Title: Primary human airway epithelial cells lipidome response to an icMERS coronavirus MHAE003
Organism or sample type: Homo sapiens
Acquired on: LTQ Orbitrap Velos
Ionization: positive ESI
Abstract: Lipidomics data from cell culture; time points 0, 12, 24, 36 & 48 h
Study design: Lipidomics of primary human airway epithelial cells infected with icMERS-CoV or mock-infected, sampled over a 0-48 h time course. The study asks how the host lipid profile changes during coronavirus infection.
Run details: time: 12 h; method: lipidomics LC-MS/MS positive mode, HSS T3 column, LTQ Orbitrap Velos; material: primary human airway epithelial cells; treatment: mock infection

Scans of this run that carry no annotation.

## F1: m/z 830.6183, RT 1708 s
	311.3682, 58
	443.4363, 4
	718.8049, 4
	812.9259, 11
	813.8173, 100
	814.6208, 2

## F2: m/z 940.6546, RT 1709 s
	199.1826, 44
	227.2787, 100
	331.3495, 4
	340.1933, 3
	359.4387, 3
	459.5196, 5
	487.5454, 3
	503.4098, 3
	531.5593, 3
	566.3081, 44
	584.2601, 3
	828.9319, 3
	855.8145, 2
	922.1105, 3
	923.1071, 11
	923.8844, 34

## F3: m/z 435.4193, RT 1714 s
	95.1213, 12
	123.1448, 38
	137.1807, 20
	149.1111, 12
	151.1902, 100
	163.1884, 8
	165.2162, 29
	179.2208, 19
	191.2472, 26
	205.2528, 8
	207.2345, 11
	233.2961, 31
	247.3095, 8
	251.3115, 11
	265.2247, 14
	307.3831, 13
	313.3377, 19
	321.2330, 12
	323.3729, 16
	325.2766, 9
	347.3861, 10
	379.4272, 52

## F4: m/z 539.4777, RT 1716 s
	255.2184, 5
	283.2932, 7
	284.2755, 5
	311.2541, 9
	393.4666, 5
	409.4828, 6
	451.5122, 15
	465.5374, 15
	476.5829, 17
	479.5372, 25
	480.5885, 7
	481.5195, 19
	483.4097, 9
	493.6559, 16
	494.5501, 28
	506.2097, 29
	507.5816, 12
	520.7000, 15
	521.6530, 100
	522.4293, 95
	523.5139, 6
	530.8998, 6

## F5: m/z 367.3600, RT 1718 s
	137.1763, 45
	151.1797, 100
	153.1623, 15
	165.1969, 99
	191.1949, 38
	193.2256, 78
	255.2715, 19
	307.3570, 66
	350.4112, 58

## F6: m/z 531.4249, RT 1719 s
	140.1070, 25
	265.1771, 12
	377.3025, 10
	404.2768, 11
	419.3001, 100
	531.4255, 52

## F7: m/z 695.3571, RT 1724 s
	102.1277, 100
	140.1433, 2
	184.0728, 4
	425.1864, 5
	481.2490, 20
	499.2598, 27
	510.3659, 2
	537.3116, 36
	555.3228, 42
	563.4640, 3
	565.3008, 2
	583.3179, 13
	593.3735, 22
	594.4236, 3
	595.4329, 2
	597.4770, 2
	611.3848, 20
	621.3659, 4
	621.5126, 2
	635.5251, 4
	639.3802, 30

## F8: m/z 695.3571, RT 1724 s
	481.4201, 5
	537.5036, 22
	563.6937, 4
	579.9478, 3
	582.7518, 5
	593.5352, 86
	594.6935, 15
	595.6489, 12
	596.8345, 5
	597.7491, 7
	611.5507, 5
	621.6015, 6
	631.6694, 4
	634.7293, 5
	635.7534, 14
	636.8912, 4
	637.6919, 6
	639.5496, 100
	659.7601, 4
	663.6494, 4
	676.8408, 13
	677.6458, 51

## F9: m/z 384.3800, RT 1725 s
	123.1530, 10
	125.1436, 6
	137.1375, 8
	175.2214, 20
	215.2750, 4
	258.2792, 4
	309.3795, 4
	322.3917, 8
	328.3414, 67
	337.4075, 17
	339.4027, 14
	341.6723, 6
	367.4196, 100

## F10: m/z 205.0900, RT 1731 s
	81.1172, 4
	104.1431, 2
	107.1459, 6
	135.0986, 100
	149.1523, 65
	149.8073, 8
	163.1349, 44
	164.0231, 12
	192.1286, 2

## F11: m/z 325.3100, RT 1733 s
	95.0854, 41
	97.1011, 37
	99.0803, 16
	107.0854, 10
	109.1011, 65
	111.0803, 14
	111.1167, 28
	121.1010, 20
	123.1167, 48
	125.0960, 15
	129.0908, 14
	135.1171, 15
	137.1324, 24
	139.1117, 12
	149.1323, 20
	151.1478, 16
	163.1478, 14
	269.1478, 19
	269.1739, 16
	289.2892, 14
	307.2995, 18
	325.3061, 100

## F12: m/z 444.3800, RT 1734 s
	109.1009, 17
	156.1739, 5
	212.2364, 4
	215.2243, 6
	243.2547, 5
	282.3152, 4
	296.3303, 11
	300.3253, 48
	311.2960, 5
	314.3042, 4
	318.2051, 6
	324.3607, 4
	332.1521, 4
	356.3522, 7
	370.3676, 11
	384.3832, 9
	386.3634, 8
	387.2062, 17
	388.2106, 100
	398.4005, 5
	426.3356, 5
	426.4298, 39

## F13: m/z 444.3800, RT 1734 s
	223.2682, 3
	301.2404, 3
	318.3618, 5
	381.4418, 5
	387.4009, 19
	388.4235, 100
	389.7259, 3
	398.6777, 5
	409.4971, 4
	427.5057, 19

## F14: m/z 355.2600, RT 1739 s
	103.1434, 5
	161.1966, 2
	175.2114, 3
	239.3042, 2
	243.2734, 5
	253.2868, 10
	255.3203, 2
	281.3469, 8
	285.3534, 5
	299.3654, 100
	313.3130, 8
	338.3870, 8

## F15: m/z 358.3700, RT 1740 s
	134.9642, 9
	189.1617, 21
	190.1514, 22
	202.1926, 7
	219.2721, 21
	229.2254, 8
	258.3197, 6
	260.3094, 7
	281.3401, 6
	297.7994, 7
	299.7819, 17
	313.3305, 47
	323.6935, 10
	327.8658, 5
	341.4206, 100

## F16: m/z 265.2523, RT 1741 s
	113.1471, 3
	134.9892, 4
	137.1623, 6
	153.1365, 7
	153.8851, 2
	179.2283, 5
	181.1859, 4
	182.1564, 3
	209.1893, 5
	219.2669, 4
	229.2608, 4
	247.2944, 100
	248.2808, 7

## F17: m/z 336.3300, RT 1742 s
	109.1474, 6
	123.0947, 6
	135.1448, 5
	178.2008, 17
	180.1969, 23
	205.9109, 28
	220.2477, 14
	221.2738, 5
	222.2806, 11
	235.2902, 6
	248.2845, 13
	252.2734, 15
	276.2997, 6
	280.3424, 11
	294.3058, 10
	319.3723, 100

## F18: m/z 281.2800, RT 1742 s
	67.0230, 13
	109.1441, 96
	125.0083, 33
	141.1571, 20
	149.1103, 19
	150.1257, 12
	151.1859, 54
	155.1989, 31
	168.0866, 13
	169.2054, 44
	183.1916, 18
	206.2076, 40
	207.2160, 86
	208.1917, 12
	209.2048, 26
	264.3288, 100

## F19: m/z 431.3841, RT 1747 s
	123.1660, 3
	149.1167, 4
	173.1934, 13
	181.2315, 6
	198.2502, 10
	209.2083, 15
	227.2864, 12
	244.2005, 100
	244.8744, 10
	258.1201, 3
	272.2666, 12
	305.3115, 4
	319.2465, 8
	321.1128, 13
	343.2352, 5
	373.4543, 6
	375.3941, 14
	385.4733, 6
	386.3812, 6
	403.4587, 10
	413.5080, 41
	414.4352, 4

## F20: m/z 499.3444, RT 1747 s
	106.9205, 5
	109.1009, 5
	123.1158, 5
	135.0797, 6
	149.0594, 8
	163.1116, 31
	191.1442, 7
	229.1565, 7
	263.7789, 4
	265.2481, 5
	266.2822, 12
	268.2990, 11
	269.3031, 5
	271.3098, 4
	318.3651, 4
	338.7414, 4
	385.2286, 40
	387.1776, 7
	441.2906, 100
	443.2334, 45
	481.3592, 6
	499.3438, 44

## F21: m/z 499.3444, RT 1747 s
	299.3378, 4
	303.2352, 3
	331.3712, 4
	341.3847, 3
	377.4327, 13
	401.3410, 4
	414.7122, 3
	426.5095, 5
	427.7423, 3
	435.7469, 18
	440.7089, 9
	441.5212, 95
	442.5192, 13
	443.5025, 100
	451.8220, 3
	454.5528, 22
	455.4736, 3
	457.4398, 5
	463.7574, 5
	467.6776, 4
	480.6606, 33
	481.5703, 96

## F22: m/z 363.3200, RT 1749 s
	99.0975, 4
	123.1668, 2
	149.0373, 4
	195.1944, 3
	209.1712, 2
	223.2540, 2
	237.2824, 2
	247.1790, 10
	251.2589, 100
	265.2827, 6
	279.3003, 3
	293.2811, 3
	305.3212, 4
	307.3109, 8
	317.3611, 2
	321.3171, 2
	345.3952, 31

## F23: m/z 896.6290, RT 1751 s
	199.2165, 100
	199.8272, 11
	441.5100, 2
	459.4148, 8
	487.5099, 9
	503.5759, 5
	529.7061, 2
	531.5552, 7
	575.6527, 3
	653.6415, 2
	681.7610, 2
	689.8939, 3
	711.8885, 4
	784.8767, 6
	794.8098, 3
	809.8596, 3
	811.7532, 3
	837.7480, 7
	862.9092, 5
	878.3239, 5
	879.7333, 81
	880.4359, 2

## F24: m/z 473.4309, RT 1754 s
	123.1237, 2
	237.1723, 4
	244.1996, 5
	347.3937, 3
	351.2010, 4
	356.7109, 4
	361.4154, 4
	399.4353, 2
	403.4859, 3
	414.8131, 2
	416.2900, 3
	417.4314, 100
	427.5120, 4
	429.4131, 3
	431.4993, 3
	455.5587, 59
	456.4947, 13

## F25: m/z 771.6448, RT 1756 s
	365.3160, 11
	487.5802, 14
	525.6312, 20
	599.6827, 24
	616.2163, 14
	630.7302, 33
	655.6576, 15
	659.1093, 25
	659.7478, 63
	673.7903, 15
	683.7076, 11
	686.5156, 20
	697.8621, 12
	711.8707, 25
	712.8823, 12
	713.7894, 22
	715.5518, 60
	736.1135, 16
	739.7527, 16
	741.7465, 11
	753.7065, 100
	754.7854, 18

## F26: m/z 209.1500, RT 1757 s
	95.1218, 7
	111.1277, 6
	133.0982, 3
	135.1126, 2
	149.1894, 18
	163.1580, 14
	163.8630, 2
	165.1531, 2
	174.0413, 6
	191.2473, 100
	192.1222, 16

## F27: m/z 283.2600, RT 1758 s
	95.1037, 47
	139.1161, 66
	153.1987, 69
	167.2032, 40
	174.9511, 39
	185.1740, 37
	189.0931, 64
	195.2102, 49
	200.2306, 53
	209.2436, 64
	223.2523, 100

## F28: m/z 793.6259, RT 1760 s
	455.6531, 14
	459.5199, 21
	606.9913, 17
	607.8857, 15
	608.8820, 62
	621.7953, 15
	626.7877, 20
	639.6891, 11
	652.9102, 23
	677.7168, 25
	678.7880, 11
	681.8463, 48
	695.8043, 16
	711.9229, 16
	717.9880, 12
	719.7517, 32
	733.7341, 32
	734.7660, 12
	735.8154, 33
	757.8141, 13
	761.8833, 19
	775.8351, 100

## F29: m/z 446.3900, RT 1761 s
	204.2230, 4
	209.1118, 3
	227.2771, 3
	241.2388, 3
	320.3462, 9
	333.6830, 3
	342.2895, 8
	355.3549, 3
	360.4341, 4
	370.7033, 5
	372.7956, 14
	373.4352, 11
	385.8928, 6
	387.4486, 5
	400.7349, 11
	411.3930, 9
	427.6620, 46
	428.5196, 100
	429.4697, 33
	430.3087, 52
	431.3317, 4
	437.2966, 4

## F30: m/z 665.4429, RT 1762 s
	184.1786, 2
	477.5561, 3
	491.5534, 2
	533.6299, 6
	534.6763, 6
	535.6727, 5
	552.6035, 7
	553.6297, 5
	589.6658, 3
	591.7380, 5
	604.7809, 8
	605.7324, 16
	607.6827, 7
	608.5744, 12
	609.5973, 35
	620.0563, 3
	621.8013, 2
	629.7377, 3
	646.7681, 100
	647.7511, 60
	648.7180, 8
	656.4315, 5

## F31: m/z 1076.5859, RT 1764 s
	325.2819, 7
	327.2957, 5
	341.2976, 5
	475.3942, 4
	569.4412, 5
	609.5139, 6
	611.5605, 3
	625.4893, 9
	681.5457, 3
	703.5388, 3
	741.5923, 8
	755.6587, 6
	757.5834, 3
	759.5510, 22
	775.5793, 3
	909.7068, 24
	947.7025, 6
	985.6968, 3
	1003.7262, 8
	1041.1683, 4
	1041.8212, 18
	1059.7633, 100

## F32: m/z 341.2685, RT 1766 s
	117.1077, 86
	118.1376, 20
	122.9824, 8
	139.1687, 5
	140.1518, 5
	179.2276, 5
	185.1655, 6
	226.2393, 4
	227.2809, 7
	229.1375, 75
	230.1760, 100
	241.2850, 5
	258.2981, 22
	277.2926, 6
	284.3201, 6
	293.2994, 7
	299.2640, 32
	300.3589, 25
	301.1987, 8
	307.1269, 16
	311.3760, 5
	327.6820, 6

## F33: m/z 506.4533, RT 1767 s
	127.0726, 2
	140.1069, 1
	153.0881, 1
	239.1977, 6
	265.2130, 1
	281.1955, 7
	282.2030, 22
	351.3228, 11
	352.3259, 2
	377.3383, 1
	393.3209, 5
	394.3272, 24
	506.4528, 100

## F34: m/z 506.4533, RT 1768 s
	153.1675, 5
	240.2299, 5
	322.3408, 4
	353.2286, 5
	378.6726, 5
	392.8975, 24
	395.1356, 100
	396.4221, 4
	432.6917, 5
	443.6692, 8
	444.6753, 12
	446.6601, 10
	447.6758, 11
	449.7505, 9
	460.7084, 9
	474.6814, 5
	491.6854, 14

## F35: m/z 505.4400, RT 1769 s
	140.1069, 1
	239.1978, 1
	281.1956, 13
	351.3229, 4
	393.3211, 28
	433.4006, 1
	490.4223, 1
	505.4457, 100

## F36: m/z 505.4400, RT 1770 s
	281.2785, 26
	281.9114, 3
	393.4492, 100
	487.5579, 5
	490.5694, 2

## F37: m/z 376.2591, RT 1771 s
	110.0666, 3
	236.2842, 48
	237.2303, 2
	250.2832, 100
	293.2960, 7
	302.2780, 2
	358.4101, 15
	359.4033, 3

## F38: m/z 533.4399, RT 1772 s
	294.3058, 4
	309.3310, 29
	420.7050, 4
	421.4991, 100
	515.6252, 13
	516.6035, 4

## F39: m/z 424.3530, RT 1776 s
	123.1065, 31
	141.1567, 93
	167.1887, 26
	169.2078, 29
	170.1226, 36
	189.2395, 25
	225.2264, 25
	231.0419, 32
	301.2030, 100
	348.6935, 50
	359.6732, 27
	380.6620, 63
	382.8208, 45
	388.6534, 68
	391.6993, 43
	393.6625, 28

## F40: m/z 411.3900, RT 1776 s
	123.0666, 3
	138.1469, 14
	217.1068, 10
	287.3242, 3
	289.3561, 5
	355.3715, 13
	369.3189, 2
	370.2729, 2
	379.4425, 3
	396.4845, 100

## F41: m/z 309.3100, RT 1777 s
	81.0863, 3
	95.0907, 9
	111.1238, 15
	123.1119, 23
	125.0962, 7
	137.0986, 13
	149.1599, 4
	151.1236, 12
	153.1743, 5
	155.1230, 4
	165.1815, 12
	197.2071, 12
	223.2642, 2
	225.2786, 5
	251.2608, 4
	291.3491, 100
	292.3178, 10

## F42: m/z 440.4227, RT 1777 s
	111.1467, 4
	184.1026, 7
	226.2605, 5
	296.3588, 4
	323.6613, 5
	355.3510, 14
	380.0428, 16
	380.6510, 25
	381.4607, 8
	383.3825, 19
	384.3146, 48
	385.2222, 7
	406.6617, 4
	407.7628, 5
	421.6733, 16
	423.4955, 100

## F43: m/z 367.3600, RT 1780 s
	165.1647, 58
	191.2372, 35
	193.2095, 51
	198.2487, 27
	227.2886, 78
	269.3362, 100
	335.3975, 18

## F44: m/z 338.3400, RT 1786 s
	156.1215, 21
	169.9888, 41
	180.1779, 16
	198.2403, 100
	226.9976, 34
	236.2920, 23
	247.2461, 20
	255.2774, 18
	269.1154, 18
	306.2560, 29

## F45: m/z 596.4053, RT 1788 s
	438.4894, 3
	494.5310, 20
	512.5513, 11
	515.7308, 2
	522.5297, 3
	533.7426, 4
	539.9355, 2
	540.5573, 4
	551.6700, 6
	577.9622, 4
	578.6208, 100
	579.7020, 4

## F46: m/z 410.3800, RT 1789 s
	123.1497, 13
	139.0854, 28
	171.1675, 8
	354.4209, 46
	380.7055, 15
	394.9346, 73
	396.2304, 100

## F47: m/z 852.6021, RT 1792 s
	199.2102, 57
	227.2238, 100
	227.8321, 7
	331.3247, 2
	459.5069, 3
	487.4279, 4
	503.4845, 3
	531.5600, 3
	740.8741, 2
	818.6986, 3
	834.7435, 8
	835.7891, 38

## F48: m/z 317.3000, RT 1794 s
	82.9971, 3
	93.0636, 32
	107.1247, 7
	121.1635, 2
	135.0613, 10
	137.1713, 6
	149.1110, 12
	163.1945, 8
	175.2283, 8
	191.1932, 21
	205.0970, 9
	217.2328, 6
	219.2155, 7
	225.2338, 2
	231.2566, 4
	243.2578, 5
	247.2389, 8
	261.2339, 27
	262.3285, 3
	273.3182, 6
	299.3195, 100
	300.2620, 4

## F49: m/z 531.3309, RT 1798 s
	309.1608, 17
	345.1248, 3
	377.3020, 8
	401.1872, 4
	418.2917, 12
	419.1977, 8
	419.2960, 4
	441.2546, 11
	443.2335, 6
	446.3596, 16
	457.2486, 3
	475.2598, 100

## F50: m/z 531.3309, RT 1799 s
	377.4352, 4
	418.4387, 5
	419.4555, 2
	441.4001, 5
	446.5013, 17
	457.4250, 2
	475.3928, 100
	476.2771, 3
	497.3642, 2
	513.5934, 6

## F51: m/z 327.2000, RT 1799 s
	98.9845, 2
	105.0335, 11
	137.0232, 24
	215.0700, 73
	249.1484, 7
	270.3155, 1
	296.2950, 2
	327.1954, 100

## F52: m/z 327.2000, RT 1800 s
	159.0739, 9
	175.0680, 13
	179.2191, 10
	185.2123, 9
	215.1518, 100
	216.0220, 12
	251.1885, 52
	268.3385, 18
	281.2925, 12
	310.6650, 12

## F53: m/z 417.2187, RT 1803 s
	305.2281, 4
	319.2521, 7
	361.2764, 100
	361.9530, 9
	363.3275, 14
	375.3267, 11

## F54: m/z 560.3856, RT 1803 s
	438.9086, 6
	448.6610, 16
	460.8063, 6
	472.7007, 8
	473.4847, 72
	497.4990, 13
	498.3931, 6
	499.5785, 8
	500.4934, 12
	501.5373, 8
	502.6149, 16
	503.5591, 15
	504.6552, 31
	513.7145, 6
	514.6601, 6
	515.5764, 20
	516.6057, 6
	524.6385, 12
	525.6011, 5
	541.6247, 53
	542.7252, 100
	543.6548, 46

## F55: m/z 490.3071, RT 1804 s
	111.0842, 3
	369.4577, 4
	371.4097, 2
	377.3626, 5
	378.4202, 6
	393.4669, 10
	415.4936, 2
	416.3275, 6
	427.3679, 23
	430.4995, 3
	432.5253, 3
	433.4117, 7
	434.3928, 15
	445.4179, 3
	446.5486, 2
	455.5468, 4
	471.7814, 17
	472.4671, 100
	473.4187, 20

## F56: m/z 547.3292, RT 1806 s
	434.3024, 8
	435.3471, 6
	447.5396, 5
	472.7614, 3
	473.5091, 17
	474.5665, 11
	483.7510, 3
	485.6750, 3
	486.7516, 4
	487.5849, 22
	489.5880, 19
	491.4683, 19
	500.6733, 4
	501.6023, 12
	502.5721, 7
	511.6876, 9
	514.7510, 3
	515.6822, 5
	528.6724, 33
	529.6138, 100
	530.5479, 24
	538.5368, 3

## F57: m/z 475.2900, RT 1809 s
	106.0746, 5
	108.1482, 4
	164.9233, 4
	174.0728, 6
	294.9534, 4
	305.0946, 7
	306.0977, 12
	307.0983, 9
	309.1602, 14
	321.1159, 7
	325.1208, 4
	362.1584, 37
	363.1617, 80
	363.2494, 16
	417.3692, 17
	418.2217, 33
	419.2251, 100
	443.2353, 9

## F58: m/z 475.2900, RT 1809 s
	417.4765, 17
	418.4423, 100
	419.4353, 76
	457.5773, 2

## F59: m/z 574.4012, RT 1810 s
	317.2901, 16
	461.5070, 22
	473.4939, 86
	474.4410, 85
	475.4073, 65
	493.5908, 10
	511.6563, 15
	514.5680, 18
	515.5317, 42
	516.5896, 25
	517.5776, 28
	518.5557, 32
	519.2336, 25
	527.5453, 11
	528.5818, 19
	529.6039, 26
	530.6462, 12
	538.7866, 18
	546.6024, 10
	555.7152, 100
	556.6951, 87
	557.6539, 35

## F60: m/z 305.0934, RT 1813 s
	95.1283, 3
	123.1131, 4
	137.1668, 3
	175.2150, 11
	193.2500, 2
	231.1497, 4
	247.2721, 3
	251.1478, 49
	252.0422, 2
	263.1520, 100
	263.9308, 3
	288.2331, 2

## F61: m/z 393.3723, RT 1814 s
	109.1248, 20
	123.1656, 12
	127.1568, 2
	135.1730, 2
	137.1704, 12
	149.1929, 4
	151.1905, 38
	165.2011, 9
	179.2295, 4
	229.2750, 3
	239.2753, 2
	265.2902, 2
	267.3114, 3
	271.3049, 2
	295.3213, 3
	319.3440, 5
	323.3516, 8
	333.3725, 3
	337.3974, 35
	376.4154, 100

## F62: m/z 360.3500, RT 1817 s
	97.0653, 7
	97.0776, 3
	97.1011, 4
	99.8761, 3
	115.0755, 19
	118.0075, 3
	123.1170, 3
	152.0553, 3
	154.1962, 3
	191.1063, 31
	192.1097, 19
	233.8414, 3
	251.0460, 8
	263.0462, 36
	263.8820, 3
	304.0805, 7
	305.0933, 100
	307.1094, 13
	316.2628, 6
	319.1095, 9
	342.2791, 11

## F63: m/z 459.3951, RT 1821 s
	149.1451, 3
	177.1637, 5
	196.2370, 4
	273.2475, 5
	291.2336, 38
	319.3469, 4
	331.2823, 4
	332.3145, 11
	333.3027, 25
	337.4198, 6
	375.4122, 3
	385.4120, 4
	391.4777, 3
	399.3955, 9
	401.4767, 10
	403.3521, 75
	404.0562, 4
	414.4532, 5
	415.4468, 4
	425.4731, 5
	441.4993, 100
	442.4103, 37
